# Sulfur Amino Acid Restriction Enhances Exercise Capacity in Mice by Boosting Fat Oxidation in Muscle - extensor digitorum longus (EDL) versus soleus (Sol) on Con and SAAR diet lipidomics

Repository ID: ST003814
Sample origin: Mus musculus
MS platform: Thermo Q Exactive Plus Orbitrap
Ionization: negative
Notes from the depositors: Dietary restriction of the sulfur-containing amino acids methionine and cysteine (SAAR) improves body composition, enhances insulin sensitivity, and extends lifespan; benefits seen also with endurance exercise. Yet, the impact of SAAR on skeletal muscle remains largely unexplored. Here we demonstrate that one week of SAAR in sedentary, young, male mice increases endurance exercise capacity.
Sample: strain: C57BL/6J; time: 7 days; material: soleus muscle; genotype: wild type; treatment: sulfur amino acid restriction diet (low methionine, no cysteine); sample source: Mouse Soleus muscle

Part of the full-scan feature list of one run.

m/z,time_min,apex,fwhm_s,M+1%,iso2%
221.025,5.57,1.3e6,25,-,-
292.025,5.57,9.9e5,27,-,-
455.169,5.57,5.4e5,14,-,-
469.185,5.57,4.9e5,29,-,-
341.109,5.57,4.4e5,52,-,-
256.822,5.57,3.4e5,45,-,-
467.250,5.57,3.3e5,24,-,-
221.852,5.59,2.8e5,28,-,-
465.235,5.62,4.1e5,27,-,-
613.307,5.62,2.7e5,22,-,-
236.971,5.62,1.7e5,36,-,-
483.201,5.64,9.1e5,31,-,-
522.264,5.64,4.6e5,57,-,-
539.271,5.64,4.4e5,28,-,-
254.176,5.64,3.1e5,22,-,-
201.026,5.64,1.7e5,27,-,-
409.164,5.66,6.9e5,25,-,-
467.205,5.69,5.5e5,36,-,-
506.269,5.69,3.3e5,56,-,-
471.201,5.71,9.8e5,34,-,-
545.237,5.71,6.2e5,28,-,-
451.220,5.71,4.5e5,25,-,-
491.214,5.71,2.7e5,36,-,-
427.174,5.71,2.6e5,32,-,-
387.167,5.71,2.0e5,38,-,-
595.297,5.73,1.1e6,60,30,-
557.238,5.73,7.3e5,63,-,-
403.198,5.73,6.9e5,35,-,-
669.334,5.73,6.4e5,56,-,-
451.256,5.73,3.8e5,34,-,-
377.218,5.73,3.5e5,34,-,-
501.211,5.73,3.4e5,34,-,-
525.254,5.73,3.0e5,17,-,-
391.198,5.73,2.8e5,31,-,-
498.220,5.73,2.7e5,36,-,-
483.183,5.73,1.6e5,14,-,-
435.224,5.76,1.3e6,36,23,-
505.266,5.78,1.2e6,68,-,-
541.242,5.78,5.9e5,70,-,-
303.181,5.78,3.2e5,31,-,-
